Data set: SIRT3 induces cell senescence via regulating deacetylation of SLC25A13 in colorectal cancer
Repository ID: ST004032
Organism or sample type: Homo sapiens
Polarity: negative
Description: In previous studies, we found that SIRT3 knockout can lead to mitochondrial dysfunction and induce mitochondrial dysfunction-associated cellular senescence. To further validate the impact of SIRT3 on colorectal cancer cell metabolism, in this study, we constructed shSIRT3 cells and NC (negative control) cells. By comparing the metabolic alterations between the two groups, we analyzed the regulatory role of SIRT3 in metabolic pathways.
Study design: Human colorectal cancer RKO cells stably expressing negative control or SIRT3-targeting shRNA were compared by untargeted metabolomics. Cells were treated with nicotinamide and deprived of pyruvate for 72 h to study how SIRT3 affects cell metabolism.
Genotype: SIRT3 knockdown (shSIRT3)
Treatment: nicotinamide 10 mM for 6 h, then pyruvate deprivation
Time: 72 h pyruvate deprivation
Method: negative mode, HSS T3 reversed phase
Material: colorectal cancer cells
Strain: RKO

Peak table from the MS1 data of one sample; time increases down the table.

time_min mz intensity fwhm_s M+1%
8.14 540.1676 3.0e6 3 -
8.14 554.1384 2.8e6 4 21
8.14 665.1527 2.5e6 4 23
8.15 257.0768 2.0e7 4 11
8.15 303.0821 1.4e7 4 -
8.15 320.0722 1.2e7 4 9
8.15 296.0987 8.4e6 4 13
8.15 392.1117 7.0e6 4 13
8.15 491.0916 6.1e6 4 -
8.15 293.0534 4.1e6 4 12
8.17 281.0880 8.2e6 4 -
8.17 376.0788 7.5e6 5 15
8.17 378.1326 6.2e6 5 14
8.17 348.0857 6.1e6 6 12
8.17 662.1548 4.0e6 4 26
8.17 184.0599 2.4e6 4 -
8.17 100.0021 2.3e6 16 -
8.18 164.0700 1.1e7 5 8
8.18 310.0009 9.2e6 5 13
8.18 429.0738 4.6e6 3 -
8.18 284.0877 3.4e6 4 13
8.18 406.1605 3.0e6 3 -
8.20 287.0874 6.6e7 4 13
8.20 241.0818 3.9e7 4 10
8.20 304.0775 1.6e7 4 11
8.20 277.0585 1.3e7 4 11
8.20 310.1145 8.9e6 4 13
8.20 360.0859 2.4e6 4 19
8.20 382.0990 2.4e6 4 -
8.20 378.0961 2.1e6 8 13
8.21 1029.4337 1.1e7 4 46
8.21 402.0960 2.5e6 4 -
8.23 296.1127 5.1e6 4 12
8.25 545.1271 2.8e6 4 26
8.25 445.1382 2.3e6 5 19
8.26 218.1020 2.4e8 4 10
8.26 437.2124 2.4e7 3 -
8.26 281.0979 1.0e7 4 11
8.26 318.0270 5.1e6 5 12
8.26 472.1568 5.0e6 4 19
8.26 245.1131 4.6e6 6 12
8.26 254.0789 2.8e6 3 -
8.26 390.1327 2.6e6 5 -
8.26 317.0191 2.5e6 5 -
8.26 271.0138 2.4e6 5 -
8.26 146.0804 2.2e6 4 -
8.28 272.0218 3.7e6 4 -
8.28 411.1255 3.4e6 4 -
8.28 342.0863 3.3e6 4 -
8.30 357.0878 1.4e7 4 12
8.33 279.0975 2.6e6 4 -
8.33 174.0214 2.6e6 4 -
8.35 203.0811 1.3e7 4 12
8.35 349.0116 5.7e6 4 15
8.35 394.0546 2.8e6 4 -
8.35 259.1289 2.2e6 5 13
8.35 331.0594 2.1e6 4 -
8.41 145.0488 2.8e6 6 5
8.43 235.9248 5.8e6 83 -
8.43 207.9297 4.2e6 70 3
8.48 277.1216 6.4e6 4 11
8.48 176.0370 4.0e6 4 -
8.48 181.0490 3.0e6 4 -
8.50 421.1351 6.4e6 4 18
8.50 455.0958 5.2e6 5 18
8.50 149.0260 2.4e6 4 18
8.53 242.0658 4.0e6 4 11
8.53 158.0805 3.6e6 5 8
8.55 187.8594 3.0e6 62 -
8.56 190.0527 2.8e7 4 8
8.76 214.8785 3.9e6 54 -
8.85 264.9430 2.3e6 8 11
8.86 165.0176 2.3e7 8 8
8.86 121.0276 7.4e6 9 8
8.89 182.0442 3.3e6 5 11
8.94 246.0429 2.4e6 5 11
8.99 336.8574 3.5e6 60 -
9.03 241.8977 2.5e6 51 -
9.06 192.0650 5.9e6 5 12
9.06 146.9368 4.0e6 111 -
9.06 172.0962 2.8e6 5 8
9.08 224.9074 2.5e6 54 -
9.08 447.1360 2.2e6 4 17
9.09 103.9184 2.5e6 99 -
9.11 173.0802 4.5e6 5 9
9.13 190.9268 1.7e7 115 3
9.26 121.0276 4.1e6 7 8
9.28 206.0808 2.7e6 5 11
9.38 171.0646 5.3e6 5 9
9.43 307.1110 2.4e7 7 16
9.43 329.1892 1.9e7 6 18
9.43 351.1006 2.7e6 7 17
9.43 229.1333 2.4e6 7 15
9.44 109.0389 3.8e6 144 -
9.49 241.0718 4.6e6 5 13
9.53 187.0960 1.7e7 5 10
9.68 179.0333 5.2e6 6 12
9.70 353.0475 5.6e6 29 22
9.91 556.2312 2.2e6 5 30
9.96 201.1117 2.5e6 6 12
